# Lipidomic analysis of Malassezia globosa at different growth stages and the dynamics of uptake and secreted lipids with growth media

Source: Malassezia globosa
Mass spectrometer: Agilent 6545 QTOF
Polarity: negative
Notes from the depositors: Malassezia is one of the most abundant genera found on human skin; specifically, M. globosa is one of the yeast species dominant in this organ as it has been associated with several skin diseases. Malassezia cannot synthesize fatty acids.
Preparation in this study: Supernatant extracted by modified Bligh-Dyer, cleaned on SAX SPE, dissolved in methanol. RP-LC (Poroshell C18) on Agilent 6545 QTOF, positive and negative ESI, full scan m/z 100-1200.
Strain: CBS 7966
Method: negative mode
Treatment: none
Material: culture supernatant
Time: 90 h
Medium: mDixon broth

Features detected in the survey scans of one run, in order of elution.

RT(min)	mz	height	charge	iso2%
20.23	207.011	1.2e3	-	-
20.24	149.004	9.6e2	-	-
20.25	415.320	1.5e3	-	-
20.25	257.937	1.2e3	-	-
20.25	297.153	9.6e2	-	-
20.26	191.015	1.8e3	-	-
20.26	513.329	1.2e3	-	-
20.29	234.025	1.5e3	-	-
20.30	157.015	1.2e3	-	-
20.30	518.322	1.1e3	-	-
20.31	805.986	9.3e2	-	-
20.31	143.901	2.5e3	-	-
20.31	202.019	1.8e3	-	-
20.31	461.329	1.1e3	-	-
20.31	118.000	9.2e2	-	-
20.31	453.291	9.1e2	-	-
20.33	516.324	2.3e3	-	-
20.33	218.928	1.5e3	-	-
20.33	1524.360	1.2e3	-	-
20.33	142.925	9.5e2	-	-
20.34	490.317	9.5e2	-	-
20.36	175.004	1.7e3	-	-
20.36	118.996	1.3e3	-	-
20.37	529.324	9.5e2	-	-
20.38	128.998	1.7e3	-	-
20.39	415.322	1.8e3	-	-
20.39	255.234	9.8e2	-	-
20.39	559.328	1.2e3	-	-
20.40	157.015	1.6e3	-	-
20.41	132.013	1.4e3	-	-
20.41	490.312	1.1e3	-	-
20.42	157.012	1.1e3	-	-
20.43	172.831	9.3e2	-	-
20.44	174.007	1.7e3	-	-
20.44	116.929	1.6e3	-	-
20.44	206.015	9.7e2	-	-
20.44	429.304	1.5e3	-	-
20.44	186.956	9.3e2	-	-
20.45	1494.314	1.7e3	-	-
20.45	1379.318	1.7e3	-	-
20.45	371.067	1.2e3	-	-
20.45	826.632	9.5e2	-	-
20.46	297.048	1.3e3	-	-
20.46	1380.318	2.1e3	1	82
20.46	1495.312	1.6e3	1	63
20.46	501.324	9.3e2	-	-
20.47	170.833	1.1e3	-	-
20.47	458.318	1.0e3	-	-
20.47	1493.314	1.4e3	-	-
20.47	461.329	1.3e3	-	-
20.47	104.001	9.9e2	-	-
20.55	313.079	2.4e3	1	-
20.55	1685.394	9.3e2	-	-
20.56	223.029	2.2e3	-	-
20.56	290.055	1.1e3	-	-
20.57	233.009	2.1e3	1	-
20.57	232.012	1.7e3	-	-
20.57	1686.395	1.4e3	1	100
20.57	657.393	1.2e3	-	-
20.57	275.056	1.1e3	-	-
20.57	104.021	1.1e3	-	-
20.57	945.198	1.0e3	2	-
20.58	291.051	1.7e3	-	-
20.58	218.052	1.5e3	-	-
20.58	191.000	1.3e3	-	-
20.58	946.194	1.2e3	-	-
20.58	260.007	1.1e3	-	-
20.58	261.003	9.1e2	-	-
20.59	457.300	1.7e3	-	-
20.59	813.601	1.3e3	1	-
20.59	429.268	1.0e3	-	-
20.59	204.000	1.5e3	-	-
20.59	128.999	1.2e3	-	-
20.59	115.002	9.2e2	-	-
20.60	543.316	1.6e3	-	-
20.60	104.001	1.3e3	-	-
20.60	447.315	1.2e3	-	-
20.60	783.564	1.1e3	-	-
20.61	105.017	1.5e3	-	-
20.61	415.316	1.4e3	-	-
20.61	160.008	1.0e3	-	-
20.62	113.003	1.5e3	-	-
20.64	805.984	9.0e2	-	-
20.65	134.865	1.1e3	-	-
20.67	186.007	1.6e3	-	-
20.67	381.233	1.0e3	-	-
20.69	128.002	9.0e2	-	-
20.70	312.174	1.2e3	-	-
20.70	1036.994	9.1e2	-	-
20.73	713.620	1.0e3	-	-
20.74	219.028	9.3e2	-	-
20.75	248.972	9.4e2	-	-
20.76	415.317	1.6e3	-	-
20.77	532.318	1.1e3	-	-
20.77	119.025	1.0e3	-	-
20.80	335.012	1.2e3	-	-
20.82	217.012	9.1e2	-	-
20.82	149.004	9.9e2	-	-
20.83	309.174	9.1e2	-	-
20.83	162.006	1.2e3	-	-
20.85	337.207	2.1e3	-	-
20.85	265.149	1.6e3	-	-
20.86	413.309	1.2e3	-	-
20.87	144.052	1.1e3	-	-
20.88	490.320	1.0e3	-	-
20.91	175.022	1.0e3	-	-
20.92	516.324	2.1e3	-	-
20.93	326.189	1.1e3	-	-
20.94	143.901	1.9e3	-	-
20.95	146.012	1.2e3	-	-
20.96	460.315	1.9e3	-	-
20.96	472.386	1.2e3	-	-
20.96	1028.871	9.3e2	-	-
20.97	247.062	1.1e3	-	-
20.97	824.632	1.0e3	-	-
20.98	139.007	2.3e3	-	-
20.98	559.328	1.0e3	-	-
20.99	416.328	1.5e3	-	-
20.99	415.319	1.5e3	-	-
20.99	128.002	1.1e3	-	-
20.99	142.925	9.8e2	-	-
21.00	132.868	1.2e3	-	-
21.00	207.010	9.9e2	-	-
21.00	163.003	1.3e3	-	-
21.01	1600.376	1.0e3	1	-
21.01	530.320	1.5e3	-	-
21.01	1597.379	9.9e2	1	-
21.02	133.009	1.5e3	-	-
21.02	186.956	1.1e3	-	-
21.03	1599.381	9.8e2	-	-
21.04	248.972	1.0e3	-	-
21.05	218.929	1.7e3	-	-
21.05	149.006	1.1e3	-	-
21.07	461.331	1.3e3	-	-
21.07	206.014	9.4e2	-	-
21.10	490.317	1.1e3	-	-
21.11	532.319	1.1e3	-	-
21.12	415.322	1.9e3	-	-
21.12	170.832	1.1e3	-	-
21.12	235.024	1.1e3	-	-
21.13	202.019	1.3e3	-	-
21.14	205.014	1.9e3	-	-
21.14	517.320	1.6e3	-	-
21.14	255.234	9.3e2	-	-
21.15	1456.337	2.4e3	-	-
21.15	1567.331	1.5e3	-	-
21.15	1458.334	1.3e3	1	-
21.15	501.307	1.0e3	-	-
21.15	1569.331	2.3e3	1	53
21.15	429.304	1.5e3	1	-
21.15	157.015	1.2e3	-	-
21.15	312.173	1.0e3	-	-
21.15	284.269	1.0e3	-	-
21.16	1453.337	2.0e3	1	-
21.16	297.047	1.4e3	-	-
21.16	248.968	1.0e3	-	-
21.16	472.387	9.3e2	-	-
21.17	313.079	2.3e3	-	-
21.17	1457.335	2.1e3	-	-
21.17	1568.333	1.9e3	-	-
21.17	425.259	9.3e2	-	-
21.18	147.008	1.5e3	-	-
21.18	219.029	1.1e3	-	-
21.18	340.203	9.9e2	-	-
21.20	326.188	1.4e3	-	-
21.21	826.632	9.5e2	-	-
21.21	531.318	1.9e3	-	-
21.21	487.353	1.7e3	-	-
21.22	173.006	1.2e3	-	-
21.23	557.370	9.8e2	-	-
21.23	104.001	9.3e2	-	-
21.24	104.997	1.7e3	-	-
21.24	233.029	9.7e2	-	-
21.26	234.026	1.0e3	-	-
21.27	157.013	1.5e3	-	-
21.27	142.925	1.1e3	-	-
21.27	825.630	1.4e3	-	-
21.27	118.996	1.3e3	-	-
21.30	501.308	1.3e3	-	-
21.31	559.327	9.7e2	-	-
21.33	186.007	1.9e3	-	-
21.33	134.895	1.8e3	-	-
21.33	559.314	9.3e2	-	-
21.33	418.326	1.3e3	-	-
21.33	399.312	1.2e3	-	-
21.33	118.899	1.0e3	-	-
21.34	187.004	2.4e3	-	-
21.34	261.004	1.7e3	-	-
21.34	132.013	1.5e3	-	-
21.34	416.326	1.9e3	-	-
21.34	115.002	1.6e3	-	-
21.34	371.067	1.0e3	-	-
21.34	149.010	9.1e2	-	-
21.35	566.382	1.7e3	1	-
21.35	218.053	1.7e3	-	-
21.35	461.331	1.6e3	-	-
21.35	444.320	1.4e3	-	-
21.35	313.218	1.4e3	-	-
21.35	453.290	1.3e3	-	-
21.35	813.601	1.1e3	-	-
21.35	431.300	9.8e2	-	-
21.35	203.018	9.1e2	-	-
21.36	456.303	2.2e3	-	-
21.36	233.009	2.2e3	-	-
21.36	527.450	1.7e3	-	-
21.36	428.272	1.6e3	-	-
21.36	290.056	1.5e3	-	-
21.36	1455.336	1.5e3	-	-
21.36	275.057	1.4e3	-	-
21.36	1457.330	1.0e3	1	-
21.36	203.000	9.5e2	-	-
21.36	291.051	2.4e3	-	-
21.36	413.309	1.3e3	-	-
21.36	487.361	1.1e3	-	-
21.36	203.014	1.0e3	-	-
21.37	191.000	2.1e3	-	-
21.37	501.362	1.2e3	-	-
21.37	201.056	1.2e3	-	-
21.37	500.364	1.0e3	-	-
21.37	231.013	1.0e3	-	-
21.37	762.602	2.0e3	1	-
21.37	458.311	1.9e3	-	-
21.37	509.317	1.2e3	1	-
21.37	769.622	9.9e2	-	-
21.38	783.564	1.1e3	-	-
21.38	165.001	1.1e3	-	-
21.38	260.007	1.1e3	-	-
21.39	105.017	1.9e3	-	-
21.39	274.060	1.4e3	-	-
21.40	145.049	1.3e3	-	-
21.41	232.013	2.1e3	-	-
21.42	128.998	1.1e3	-	-
21.42	447.315	1.6e3	-	-
21.43	755.533	9.7e2	-	-
21.44	415.307	1.4e3	-	-
21.45	160.008	9.9e2	-	-
21.46	532.319	9.1e2	-	-
21.47	132.868	1.1e3	-	-
21.47	205.053	1.4e3	-	-
21.48	415.320	1.4e3	-	-
21.51	335.014	1.0e3	-	-
21.52	218.032	1.2e3	-	-
21.53	415.314	1.3e3	-	-
21.53	593.131	9.3e2	-	-
21.53	168.836	9.3e2	-	-
21.56	542.320	1.0e3	-	-
21.57	559.313	9.2e2	-	-
21.58	415.311	1.7e3	-	-
21.58	105.017	1.1e3	-	-
21.59	234.026	1.2e3	-	-
21.60	248.961	1.1e3	-	-
21.60	500.310	9.8e2	-	-
21.61	1674.395	9.4e2	1	74
21.61	284.269	9.1e2	-	-
21.62	113.003	1.8e3	-	-
21.62	559.328	1.2e3	-	-
21.63	462.314	1.0e3	-	-
21.63	203.017	1.3e3	-	-
21.64	461.329	1.1e3	-	-
21.66	175.003	1.6e3	-	-
21.66	203.000	9.7e2	-	-
21.67	1835.435	1.1e3	1	-
21.68	134.865	9.4e2	-	-
21.68	313.079	2.2e3	-	-
21.68	147.009	1.6e3	-	-
21.69	1834.432	1.1e3	-	-
21.70	149.006	9.6e2	-	-
21.73	501.307	1.2e3	-	-
21.74	104.001	1.1e3	-	-
21.74	162.007	9.7e2	-	-
21.75	559.315	1.1e3	-	-
21.76	516.324	2.0e3	-	-
21.76	461.330	9.2e2	-	-
21.77	755.625	1.8e3	-	-
21.77	309.175	1.1e3	-	-
21.78	530.321	1.4e3	-	-
21.79	157.013	1.4e3	-	-
21.79	207.010	9.7e2	-	-
21.79	1646.349	1.1e3	1	47
21.80	223.029	2.0e3	-	-
21.80	1527.355	1.7e3	-	-
21.80	1641.350	1.5e3	1	-
21.81	371.067	1.1e3	-	-
21.82	297.048	1.7e3	1	-
21.82	257.937	1.2e3	-	-
21.82	102.005	1.1e3	-	-
21.82	146.013	9.2e2	-	-
21.84	532.324	9.0e2	-	-
21.85	490.317	1.1e3	-	-
21.86	204.001	1.2e3	-	-
21.86	557.369	1.1e3	-	-
21.86	234.026	1.0e3	-	-
21.88	206.014	1.0e3	-	-
21.88	104.021	9.6e2	-	-
21.89	532.319	1.1e3	-	-
21.89	174.007	1.5e3	-	-
21.90	824.633	1.1e3	-	-
21.90	1036.994	9.4e2	-	-
21.90	163.003	1.4e3	-	-
21.90	513.327	1.1e3	-	-
21.90	248.971	9.2e2	-	-
21.92	115.001	1.1e3	-	-
21.92	517.321	1.3e3	-	-
21.93	756.627	9.2e2	-	-
21.94	235.024	9.9e2	-	-
21.94	429.304	1.3e3	-	-
21.95	190.019	1.4e3	-	-
21.95	118.997	1.2e3	-	-
21.96	531.318	2.0e3	-	-
21.96	825.630	1.2e3	-	-
21.98	143.901	2.2e3	-	-
21.98	769.623	1.1e3	-	-
21.98	146.012	1.1e3	-	-
22.00	275.168	1.3e3	-	-
22.02	157.012	1.2e3	-	-
22.02	187.004	2.5e3	-	-
22.02	205.052	1.4e3	-	-
22.03	813.601	1.2e3	-	-
22.03	129.021	1.1e3	-	-
22.03	399.312	1.4e3	-	-
22.04	447.314	2.3e3	-	-
22.04	416.325	1.9e3	-	-
22.04	275.056	1.8e3	-	-
22.04	509.318	1.6e3	-	-
22.04	431.301	1.1e3	-	-
22.04	502.364	1.1e3	-	-
22.04	145.049	2.1e3	-	-
22.04	415.318	1.9e3	-	-
22.04	261.004	1.6e3	-	-
22.04	157.015	1.1e3	-	-
22.04	403.270	9.1e2	-	-
22.04	1456.335	9.0e2	-	-
22.05	566.382	2.3e3	-	-
22.05	218.053	2.2e3	-	-
22.05	487.363	1.6e3	-	-
22.05	1527.354	1.5e3	-	-
22.05	412.312	1.2e3	-	-
22.05	289.058	1.1e3	-	-
22.05	1529.355	2.5e3	1	95
22.05	115.001	2.1e3	-	-
22.05	191.000	1.8e3	-	-
22.05	446.320	1.7e3	-	-
22.05	529.464	1.5e3	-	-
22.05	399.293	1.3e3	-	-
22.06	472.316	2.1e3	-	-
22.06	452.296	1.9e3	-	-
22.06	461.330	1.9e3	-	-
22.06	413.309	1.7e3	-	-
22.06	202.999	1.3e3	-	-
22.06	713.622	1.1e3	1	-
22.06	299.202	1.1e3	-	-
22.06	149.009	1.0e3	-	-
22.06	462.332	1.0e3	-	-
22.06	240.060	9.1e2	-	-
22.07	501.363	2.4e3	-	-
22.07	527.449	2.4e3	-	-
22.07	500.366	1.3e3	-	-
22.07	685.545	1.2e3	-	-
22.07	607.460	1.1e3	-	-
22.07	272.984	1.0e3	-	-
22.07	185.010	9.7e2	-	-
22.07	1528.356	1.9e3	-	-
22.07	444.321	1.4e3	-	-
22.07	1532.352	1.3e3	-	-
22.07	339.328	1.1e3	-	-
22.07	190.020	1.0e3	-	-
22.07	260.008	1.0e3	-	-
22.07	201.056	9.6e2	-	-
22.07	173.060	9.4e2	-	-
22.08	474.316	2.1e3	-	-
22.08	133.010	1.7e3	-	-
22.08	371.068	1.5e3	-	-
22.08	313.219	1.4e3	1	-
22.08	260.007	1.2e3	-	-
22.08	567.380	1.1e3	-	-
22.08	224.029	9.3e2	-	-
22.08	105.017	2.2e3	-	-
22.08	414.312	1.4e3	-	-
22.08	305.048	1.0e3	-	-
22.08	216.016	1.0e3	-	-
22.09	274.060	1.4e3	-	-
22.09	453.290	1.7e3	1	-
22.10	471.331	9.3e2	-	-
22.11	248.961	1.1e3	-	-
22.12	769.622	1.4e3	-	-
22.12	558.315	9.6e2	-	-
22.13	104.021	1.2e3	-	-
22.15	313.079	2.3e3	-	-
22.15	248.972	9.4e2	-	-
22.16	112.006	1.6e3	-	-
22.18	1746.417	1.2e3	-	-
22.18	1748.418	1.0e3	1	-
22.18	136.891	9.5e2	-	-
22.18	1908.451	9.4e2	1	101
22.19	415.316	1.7e3	-	-
22.19	1056.727	9.4e2	1	71
22.19	1908.471	9.4e2	-	-
22.19	1747.418	1.2e3	-	-
22.20	246.064	9.3e2	-	-
22.20	248.962	1.1e3	-	-
